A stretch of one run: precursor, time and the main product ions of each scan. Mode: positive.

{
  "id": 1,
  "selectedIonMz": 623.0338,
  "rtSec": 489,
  "peaks": [[245.939,52],[264.271,56],[269.936,53],[289.944,110],[290.925,61],[291.940,47],[331.956,52],[333.944,52],[336.950,46],[351.961,113],[352.940,50],[393.965,184],[413.977,166],[415.933,51],[415.977,111],[416.944,80],[455.979,216],[475.944,67],[475.980,132],[476.000,147],[477.988,348],[478.954,47],[478.981,48],[540.004,840],[541.010,92],[558.010,291],[621.440,47],[623.033,999]]
}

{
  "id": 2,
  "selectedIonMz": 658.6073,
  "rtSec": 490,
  "peaks": [[162.045,34],[184.074,45],[223.139,24],[597.430,52],[614.463,25],[614.539,29],[615.525,30],[622.355,24],[655.559,27],[656.511,108],[656.560,128],[658.610,999]]
}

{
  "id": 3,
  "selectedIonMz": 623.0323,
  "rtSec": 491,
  "peaks": [[99.996,53],[264.263,60],[287.947,107],[289.938,137],[301.135,97],[329.940,61],[331.951,159],[332.932,55],[333.954,102],[351.950,68],[353.952,61],[391.982,57],[393.927,68],[393.973,187],[413.975,151],[415.975,207],[455.932,54],[455.980,152],[458.008,59],[475.993,202],[477.992,377],[478.981,101],[520.005,58],[540.005,999],[541.006,135],[557.933,57],[558.018,324],[623.032,919]]
}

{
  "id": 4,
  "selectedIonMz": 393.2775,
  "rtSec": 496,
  "peaks": [[99.071,46],[110.093,44],[114.121,48],[149.023,999],[150.026,137],[167.034,64],[184.053,54],[184.072,115],[264.266,132],[266.288,41],[340.336,54],[391.271,51]]
}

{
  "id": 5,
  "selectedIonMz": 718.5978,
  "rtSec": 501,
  "peaks": [[124.993,11],[184.073,999],[185.076,54],[239.241,12],[339.290,31],[340.302,14],[577.526,31],[578.508,11],[579.527,34],[676.556,13],[716.620,10]]
}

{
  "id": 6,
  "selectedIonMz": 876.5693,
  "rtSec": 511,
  "peaks": [[97.107,49],[146.983,700],[164.992,105],[184.067,117],[465.221,52],[466.168,48],[603.533,227],[604.546,60],[623.506,63],[625.465,169],[625.521,576],[626.520,288],[627.472,89],[627.515,117],[749.387,92],[749.506,370],[750.506,252],[750.583,112],[751.361,49],[751.527,83],[807.523,55],[807.639,68],[808.585,999],[809.583,409],[810.429,50],[810.475,46],[810.573,138],[810.613,110]]
}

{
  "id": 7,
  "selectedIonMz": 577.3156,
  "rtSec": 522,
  "peaks": [[142.928,11],[226.948,15],[448.262,11],[462.227,10],[463.291,21],[475.257,26],[476.182,11],[476.251,28],[506.183,13],[506.213,12],[506.261,12],[507.278,23],[535.094,19],[535.271,999],[536.086,15],[536.273,300],[537.279,71],[564.545,12],[575.334,10],[575.416,12],[575.471,12],[577.317,923]]
}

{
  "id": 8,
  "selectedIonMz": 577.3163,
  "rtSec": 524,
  "peaks": [[184.074,29],[187.072,26],[195.062,30],[241.276,28],[307.300,23],[463.289,53],[476.260,59],[507.243,25],[507.272,45],[510.266,36],[535.268,999],[536.164,29],[536.273,340],[537.273,108],[538.271,39],[575.450,29],[577.318,646]]
}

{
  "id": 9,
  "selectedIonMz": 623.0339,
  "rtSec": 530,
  "peaks": [[146.983,71],[216.918,69],[257.244,73],[282.277,60],[288.932,76],[290.933,120],[291.931,85],[331.954,70],[333.955,147],[351.953,103],[352.942,95],[353.957,87],[373.952,66],[393.924,73],[393.960,211],[395.963,84],[413.975,183],[414.981,84],[415.976,121],[421.223,66],[455.989,217],[456.993,91],[475.994,229],[477.974,315],[540.005,999],[541.010,111],[558.014,341],[623.026,888]]
}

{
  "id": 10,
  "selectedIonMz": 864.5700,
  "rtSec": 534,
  "peaks": [[135.005,154],[146.981,999],[164.989,87],[184.072,278],[207.999,157],[421.232,292],[542.493,193],[591.542,93],[613.437,88],[613.515,269],[614.466,141],[614.515,126],[625.519,185],[626.471,104],[666.466,103],[666.508,125],[667.495,105],[725.564,191],[726.556,100],[737.511,380],[738.498,162],[739.547,119],[749.491,144],[750.516,127],[796.576,697],[797.565,302],[798.591,155],[808.586,361]]
}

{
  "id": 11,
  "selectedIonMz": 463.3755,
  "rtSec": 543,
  "peaks": [[135.001,101],[188.962,28],[231.173,28],[306.234,35],[347.287,216],[408.319,27],[421.323,138],[460.262,27],[463.374,999]]
}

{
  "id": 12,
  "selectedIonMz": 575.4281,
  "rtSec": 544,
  "peaks": [[176.991,40],[200.952,56],[211.095,47],[226.952,104],[253.142,999],[254.143,240],[345.272,49],[438.282,49],[535.265,117],[536.251,72],[572.587,45],[573.506,70]]
}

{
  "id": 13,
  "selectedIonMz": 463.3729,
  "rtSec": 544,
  "peaks": [[130.068,31],[135.003,145],[139.071,41],[199.070,32],[227.147,44],[245.078,30],[305.244,29],[347.221,41],[347.292,279],[348.281,36],[349.291,54],[421.331,102],[422.300,35],[461.342,41],[463.372,999]]
}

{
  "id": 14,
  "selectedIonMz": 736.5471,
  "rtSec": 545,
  "peaks": [[184.073,999],[184.886,19],[185.076,54],[190.930,18],[200.949,52],[226.953,45],[260.957,24],[292.201,26],[310.936,19],[336.939,20],[421.223,24],[454.143,25],[454.208,51],[454.292,706],[455.157,21],[455.203,32],[455.296,140],[456.300,37],[465.253,18],[472.844,18],[732.541,18],[733.534,26],[734.530,29],[734.648,21],[736.558,435]]
}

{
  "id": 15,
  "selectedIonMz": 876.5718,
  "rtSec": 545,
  "peaks": [[109.099,88],[146.948,73],[146.979,607],[158.971,85],[184.061,74],[226.949,137],[270.973,73],[421.219,71],[603.442,119],[603.521,117],[603.577,170],[604.534,156],[623.459,73],[623.502,73],[625.458,210],[625.516,629],[626.513,246],[749.487,450],[750.504,232],[751.518,100],[808.380,88],[808.511,402],[808.592,999],[809.527,300],[809.592,336],[810.467,73],[810.589,224],[811.623,105]]
}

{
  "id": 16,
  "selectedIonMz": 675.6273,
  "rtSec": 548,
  "peaks": [[135.000,33],[176.070,21],[200.953,112],[201.951,20],[216.919,19],[226.942,57],[278.290,35],[336.923,28],[349.063,40],[349.208,37],[349.305,999],[350.309,179],[351.306,32],[390.336,32],[455.016,20],[672.427,20],[672.518,44],[672.628,227],[673.489,35],[673.627,199]]
}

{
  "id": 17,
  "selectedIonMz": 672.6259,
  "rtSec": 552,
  "peaks": [[96.086,24],[125.097,26],[135.005,30],[176.070,31],[191.107,25],[200.947,54],[218.918,28],[243.994,30],[274.200,29],[305.140,25],[332.833,27],[349.281,25],[349.309,33],[419.250,38],[546.427,33],[546.487,49],[604.508,29],[607.462,23],[670.499,27],[670.543,33],[672.628,999]]
}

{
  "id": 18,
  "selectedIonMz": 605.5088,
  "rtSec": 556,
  "peaks": [[125.053,11],[158.969,11],[188.839,12],[205.019,12],[268.164,12],[305.248,13],[320.244,14],[321.148,12],[321.239,28],[322.249,20],[323.193,40],[323.254,595],[324.207,37],[324.257,152],[325.247,16],[325.270,20],[346.268,11],[349.260,46],[363.211,16],[414.049,12],[602.503,21],[603.414,33],[603.486,45],[605.506,999]]
}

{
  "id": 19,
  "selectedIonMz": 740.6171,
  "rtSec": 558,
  "peaks": [[135.000,41],[146.985,70],[184.064,45],[200.956,74],[216.904,40],[226.951,58],[244.986,29],[270.990,29],[279.156,33],[366.249,30],[421.231,67],[528.371,29],[537.513,32],[605.317,31],[616.549,29],[627.474,33],[672.431,62],[672.498,39],[672.627,999],[673.494,35],[673.539,133],[673.624,398],[674.625,43],[674.659,44],[683.475,33],[697.498,33],[723.578,40],[737.558,39]]
}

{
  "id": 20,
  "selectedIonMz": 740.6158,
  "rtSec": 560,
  "peaks": [[135.006,70],[146.983,34],[164.007,58],[184.074,83],[200.959,48],[201.149,32],[216.902,36],[226.951,33],[323.099,31],[358.256,32],[419.240,33],[422.272,41],[423.212,32],[430.915,34],[537.509,33],[672.487,114],[672.626,999],[673.468,75],[673.542,84],[673.620,428],[674.607,110],[683.485,46],[691.478,53],[737.499,42],[737.591,51],[738.511,65],[738.570,31],[738.654,42]]
}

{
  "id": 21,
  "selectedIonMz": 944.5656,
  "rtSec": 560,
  "peaks": [[146.978,161],[158.966,337],[184.896,64],[216.925,80],[226.951,999],[294.945,113],[336.931,60],[404.896,53],[421.227,80],[422.234,45],[474.924,46],[603.500,99],[625.525,204],[626.505,66],[627.540,61],[672.619,142],[673.623,107],[683.507,47],[749.499,193],[750.523,114],[797.599,52],[808.485,98],[808.542,283],[808.585,258],[809.595,168],[810.504,71],[810.597,129],[878.565,48]]
}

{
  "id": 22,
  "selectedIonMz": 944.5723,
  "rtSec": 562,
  "peaks": [[136.978,54],[146.983,303],[158.965,216],[197.037,59],[200.939,58],[216.916,79],[226.952,999],[227.958,50],[288.969,51],[295.938,56],[410.862,48],[421.235,47],[624.503,54],[625.477,70],[625.513,82],[672.636,175],[673.629,66],[749.508,205],[750.518,92],[750.577,67],[806.585,47],[808.589,626],[809.511,59],[809.569,128],[810.507,60],[815.456,50],[822.497,61],[941.654,49]]
}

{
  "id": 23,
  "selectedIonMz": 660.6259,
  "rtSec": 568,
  "peaks": [[135.004,103],[200.956,52],[260.944,55],[261.146,50],[264.102,50],[333.188,67],[335.219,52],[337.232,154],[374.210,61],[379.275,48],[381.140,50],[657.516,47],[658.513,109],[658.572,50],[658.621,64],[660.632,999]]
}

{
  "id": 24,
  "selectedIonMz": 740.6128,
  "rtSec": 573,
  "peaks": [[135.008,11],[146.976,10],[184.076,11],[200.953,17],[334.829,15],[344.224,11],[419.251,36],[606.443,12],[672.404,14],[672.476,49],[672.622,999],[673.476,38],[673.626,385],[674.629,140],[675.510,11],[675.605,11],[683.512,18],[738.535,13],[738.568,18]]
}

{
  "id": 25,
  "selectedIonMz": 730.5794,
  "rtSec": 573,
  "peaks": [[109.098,51],[120.983,51],[135.006,70],[167.060,42],[184.075,287],[200.953,118],[212.086,46],[213.151,47],[216.915,58],[218.918,84],[226.948,72],[249.101,50],[270.981,49],[320.944,45],[325.212,53],[407.211,63],[419.225,56],[433.192,84],[445.238,47],[660.623,332],[661.620,237],[672.623,999],[673.470,51],[673.624,393],[674.642,139],[675.644,69],[728.474,54],[728.561,44]]
}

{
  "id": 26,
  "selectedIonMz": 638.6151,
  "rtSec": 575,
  "peaks": [[159.069,37],[226.934,48],[241.154,40],[252.266,44],[264.269,37],[266.246,46],[266.281,63],[282.264,46],[282.289,45],[283.218,146],[283.261,999],[284.267,358],[285.276,51],[302.295,61],[310.278,40],[311.292,875],[312.244,45],[312.302,172],[313.308,46],[319.221,37],[329.227,69],[354.372,56],[355.376,43],[421.235,40],[574.508,122],[620.618,107],[621.619,38],[638.609,271]]
}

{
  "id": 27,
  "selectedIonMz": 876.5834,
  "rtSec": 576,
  "peaks": [[146.983,326],[158.963,892],[160.972,32],[164.995,37],[225.107,33],[226.117,75],[226.903,75],[226.950,999],[270.978,36],[302.194,32],[603.521,64],[604.519,33],[604.551,45],[625.511,196],[626.507,88],[626.611,45],[672.613,379],[673.614,143],[674.631,64],[749.482,124],[750.505,90],[808.436,34],[808.570,352],[809.516,75],[809.589,189],[809.673,32],[810.531,32],[810.605,62]]
}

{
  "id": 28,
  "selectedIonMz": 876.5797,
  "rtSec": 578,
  "peaks": [[135.002,50],[146.979,254],[158.965,903],[200.946,38],[216.925,59],[226.949,999],[227.957,41],[228.946,47],[286.955,36],[421.226,38],[603.528,72],[625.463,51],[625.512,137],[626.468,50],[626.509,48],[672.540,68],[672.613,295],[673.624,102],[674.630,71],[742.585,30],[749.449,64],[749.494,150],[750.515,88],[750.568,45],[808.433,33],[808.580,263],[809.586,129],[810.579,29]]
}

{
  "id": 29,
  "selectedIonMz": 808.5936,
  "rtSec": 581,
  "peaks": [[137.130,14],[146.938,17],[146.981,394],[164.993,41],[184.074,44],[226.948,18],[270.981,15],[467.256,18],[526.276,14],[603.520,64],[604.544,29],[625.473,60],[625.525,139],[626.420,17],[626.519,87],[627.494,28],[627.545,22],[628.525,20],[672.437,41],[672.625,999],[673.628,382],[674.525,15],[674.634,79],[675.638,14],[749.512,111],[750.520,48],[751.506,19],[808.584,110]]
}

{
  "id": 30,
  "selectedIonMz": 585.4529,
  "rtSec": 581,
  "peaks": [[133.081,47],[176.023,45],[176.068,121],[190.045,47],[251.232,43],[314.944,45],[390.219,48],[421.226,107],[423.229,43],[529.395,102],[582.582,52],[585.452,999]]
}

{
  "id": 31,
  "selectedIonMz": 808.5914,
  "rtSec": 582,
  "peaks": [[146.981,403],[164.991,21],[184.070,108],[216.926,21],[226.945,20],[270.973,20],[465.223,31],[526.252,16],[603.513,90],[604.516,33],[605.550,18],[625.522,182],[626.513,77],[627.516,56],[672.458,34],[672.626,999],[673.431,17],[673.501,18],[673.630,475],[674.464,19],[674.538,16],[674.634,113],[675.654,20],[749.500,104],[750.448,22],[750.519,101],[751.529,26],[808.588,136]]
}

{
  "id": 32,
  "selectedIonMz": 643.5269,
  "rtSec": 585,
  "peaks": [[135.004,90],[149.132,65],[216.920,93],[254.136,59],[284.260,239],[301.217,101],[303.228,200],[311.300,107],[312.289,104],[315.195,70],[317.207,63],[318.187,79],[319.227,355],[320.210,139],[321.177,93],[321.241,999],[322.241,290],[327.204,63],[328.219,62],[345.243,85],[345.271,157],[347.293,56],[361.271,82],[363.298,56],[421.222,59],[582.427,55],[641.522,161],[643.522,669]]
}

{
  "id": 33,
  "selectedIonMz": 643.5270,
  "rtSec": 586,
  "peaks": [[245.207,62],[283.255,83],[284.265,157],[285.267,103],[299.205,64],[300.206,101],[304.226,87],[312.302,169],[317.205,91],[318.198,84],[319.219,301],[321.178,124],[321.237,999],[322.242,276],[325.173,64],[327.228,290],[345.268,200],[361.266,193],[365.178,72],[574.473,63],[576.511,64],[577.508,62],[578.535,64],[582.434,69],[607.476,119],[608.467,118],[641.521,419],[643.520,509]]
}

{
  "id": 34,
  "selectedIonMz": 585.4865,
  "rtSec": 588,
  "peaks": [[120.925,338],[243.934,442],[244.980,422],[255.206,432],[256.897,353],[299.200,353],[303.201,999],[303.238,720],[304.234,497],[305.227,720],[311.242,343],[321.146,715],[327.203,343],[327.238,561],[328.231,830],[422.237,397],[556.529,521],[582.439,532],[582.511,358],[582.574,358],[583.442,487]]
}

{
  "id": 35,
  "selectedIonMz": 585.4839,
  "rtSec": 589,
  "peaks": [[182.195,53],[219.061,98],[226.953,47],[227.950,40],[243.942,83],[244.978,63],[247.027,42],[264.936,56],[270.963,44],[282.273,109],[283.303,40],[300.203,58],[301.209,43],[301.293,40],[303.225,248],[304.229,65],[305.244,177],[321.140,71],[327.214,42],[365.097,44],[421.237,74],[583.483,100],[585.482,999]]
}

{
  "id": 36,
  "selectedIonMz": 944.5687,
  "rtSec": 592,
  "peaks": [[146.979,158],[158.965,308],[216.920,67],[226.888,54],[226.950,999],[227.954,82],[270.974,58],[278.184,37],[294.938,76],[421.235,66],[603.493,38],[605.551,33],[607.387,33],[607.463,181],[625.447,37],[625.518,116],[626.513,46],[627.544,34],[672.620,131],[685.439,51],[749.511,116],[750.487,51],[808.459,49],[808.585,165],[809.516,47],[809.588,122],[810.541,49],[810.611,67]]
}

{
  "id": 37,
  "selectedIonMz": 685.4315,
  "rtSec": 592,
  "peaks": [[685.432,999]]
}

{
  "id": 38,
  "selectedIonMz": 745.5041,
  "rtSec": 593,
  "peaks": [[135.004,58],[160.025,32],[184.072,999],[185.079,41],[200.952,144],[216.923,64],[270.971,123],[301.197,33],[325.208,356],[326.204,77],[327.172,45],[327.219,245],[328.215,32],[336.914,40],[421.234,80],[605.525,51],[606.550,61],[607.386,67],[607.462,323],[608.476,100],[609.463,99],[673.513,44],[673.634,132],[674.626,201],[684.496,34],[685.437,192],[686.427,133],[687.442,50]]
}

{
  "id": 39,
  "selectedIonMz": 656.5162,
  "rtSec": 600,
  "peaks": [[135.001,153],[158.956,102],[216.926,147],[226.951,171],[240.265,69],[257.121,58],[291.201,70],[297.283,73],[315.013,63],[327.202,61],[327.231,63],[345.287,63],[377.232,85],[451.003,60],[588.323,97],[588.393,93],[588.529,999],[589.294,60],[589.531,319],[590.516,66],[590.553,65],[595.473,58],[596.461,76],[637.626,58],[653.566,120],[653.635,62],[654.602,60],[656.520,73]]
}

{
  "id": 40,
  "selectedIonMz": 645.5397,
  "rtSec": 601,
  "peaks": [[135.002,51],[158.954,49],[176.066,115],[216.903,64],[226.955,86],[244.056,39],[244.986,44],[264.271,68],[267.139,40],[270.985,83],[303.218,67],[321.176,47],[321.237,834],[322.231,197],[323.258,109],[346.272,41],[347.285,55],[361.214,62],[361.266,145],[363.286,45],[363.854,39],[510.296,81],[511.294,47],[546.377,35],[588.546,47],[603.490,38],[643.520,108],[645.542,999]]
}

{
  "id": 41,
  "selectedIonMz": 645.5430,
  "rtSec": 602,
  "peaks": [[107.969,43],[134.991,88],[158.942,39],[216.930,58],[226.954,43],[247.234,43],[270.980,41],[296.280,40],[303.231,41],[304.228,40],[314.979,46],[319.216,176],[320.229,82],[321.239,718],[322.246,178],[323.240,62],[351.230,50],[361.227,61],[361.270,42],[421.233,43],[510.284,117],[511.263,56],[601.479,48],[603.498,45],[643.511,184],[643.538,239],[643.603,50],[645.537,999]]
}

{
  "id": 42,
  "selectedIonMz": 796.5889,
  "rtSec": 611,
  "peaks": [[135.001,90],[146.950,106],[146.982,999],[158.962,64],[176.060,68],[184.071,604],[216.918,60],[226.955,136],[260.946,78],[262.944,75],[265.254,66],[327.232,61],[421.230,109],[481.913,54],[526.252,69],[542.477,80],[591.500,181],[592.530,107],[613.468,152],[613.515,329],[614.530,110],[661.553,82],[662.518,71],[672.631,61],[674.651,61],[737.514,315],[738.541,129],[796.582,174]]
}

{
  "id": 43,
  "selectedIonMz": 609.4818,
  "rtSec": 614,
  "peaks": [[134.999,13],[283.262,28],[284.252,11],[327.224,999],[328.155,12],[328.228,185],[329.230,14],[355.071,11],[609.483,176]]
}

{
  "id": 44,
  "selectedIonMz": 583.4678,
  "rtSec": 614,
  "peaks": [[226.943,11],[244.978,10],[247.221,13],[264.270,17],[265.242,10],[278.285,13],[301.210,752],[302.211,97],[305.250,32],[327.124,17],[327.226,999],[328.227,235],[329.236,29],[342.223,12],[421.220,20],[583.469,225]]
}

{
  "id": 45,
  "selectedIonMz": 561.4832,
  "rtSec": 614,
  "peaks": [[135.007,53],[140.053,48],[158.958,48],[226.952,34],[279.227,64],[285.053,34],[305.233,100],[306.243,44],[494.272,55],[559.141,42],[559.342,45],[559.477,124],[559.520,160],[561.482,999]]
}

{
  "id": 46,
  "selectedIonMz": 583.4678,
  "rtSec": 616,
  "peaks": [[158.969,16],[265.253,22],[284.265,11],[301.213,744],[302.214,128],[303.197,15],[305.238,13],[315.227,11],[321.138,22],[327.226,999],[328.229,173],[329.235,53],[342.221,14],[421.240,18],[530.509,13],[579.379,10],[581.521,13],[583.468,269]]
}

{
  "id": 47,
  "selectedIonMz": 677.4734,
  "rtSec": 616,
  "peaks": [[176.067,10],[270.973,11],[327.226,999],[328.231,170],[329.220,19],[421.228,11],[609.482,509],[610.404,27],[610.488,245],[611.481,59],[612.484,17],[674.594,20],[674.643,55],[675.549,11],[675.652,24]]
}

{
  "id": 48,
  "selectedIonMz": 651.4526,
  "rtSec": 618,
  "peaks": [[95.088,30],[97.096,29],[120.992,26],[264.265,67],[298.306,29],[299.192,26],[301.210,545],[302.220,75],[311.286,28],[315.198,33],[323.217,42],[323.250,47],[324.258,38],[327.223,999],[328.181,46],[328.227,234],[330.245,36],[342.231,26],[354.378,30],[422.242,28],[583.465,618],[584.380,28],[584.465,213],[585.477,50],[610.466,26],[648.551,135],[649.506,60],[649.570,45]]
}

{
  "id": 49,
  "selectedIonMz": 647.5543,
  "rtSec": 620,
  "peaks": [[158.948,61],[226.948,69],[264.261,229],[278.285,125],[279.270,80],[282.279,95],[297.298,60],[301.209,132],[308.056,58],[323.257,654],[324.187,69],[324.258,151],[327.169,134],[327.224,999],[328.227,212],[329.235,83],[347.290,89],[353.229,91],[361.275,59],[365.262,62],[421.224,62],[510.281,66],[583.469,292],[609.482,250],[610.478,101],[645.445,63],[645.485,95],[645.546,168]]
}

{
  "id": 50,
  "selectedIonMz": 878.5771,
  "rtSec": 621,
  "peaks": [[146.980,999],[147.986,124],[216.919,210],[226.945,170],[270.968,95],[327.223,186],[336.921,125],[603.523,91],[605.535,195],[609.480,785],[610.467,175],[625.493,175],[625.530,143],[626.523,106],[627.458,166],[627.533,314],[628.551,116],[749.499,131],[750.570,82],[751.513,278],[752.531,178],[808.573,374],[809.581,124],[810.461,79],[810.590,786],[811.535,95],[811.600,384],[812.597,163]]
}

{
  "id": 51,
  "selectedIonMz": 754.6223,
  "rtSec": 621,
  "peaks": [[124.998,23],[146.983,50],[158.963,39],[176.068,28],[184.073,109],[216.917,24],[226.916,32],[226.950,65],[327.216,30],[347.186,24],[369.324,23],[434.187,23],[464.959,26],[526.580,28],[550.887,24],[573.389,23],[573.490,25],[686.485,45],[686.562,176],[686.637,999],[686.749,26],[687.642,693],[688.559,38],[688.619,84],[688.657,95],[694.498,33],[695.369,27],[752.534,26]]
}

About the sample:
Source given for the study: animalia
MS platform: maXis
Preparation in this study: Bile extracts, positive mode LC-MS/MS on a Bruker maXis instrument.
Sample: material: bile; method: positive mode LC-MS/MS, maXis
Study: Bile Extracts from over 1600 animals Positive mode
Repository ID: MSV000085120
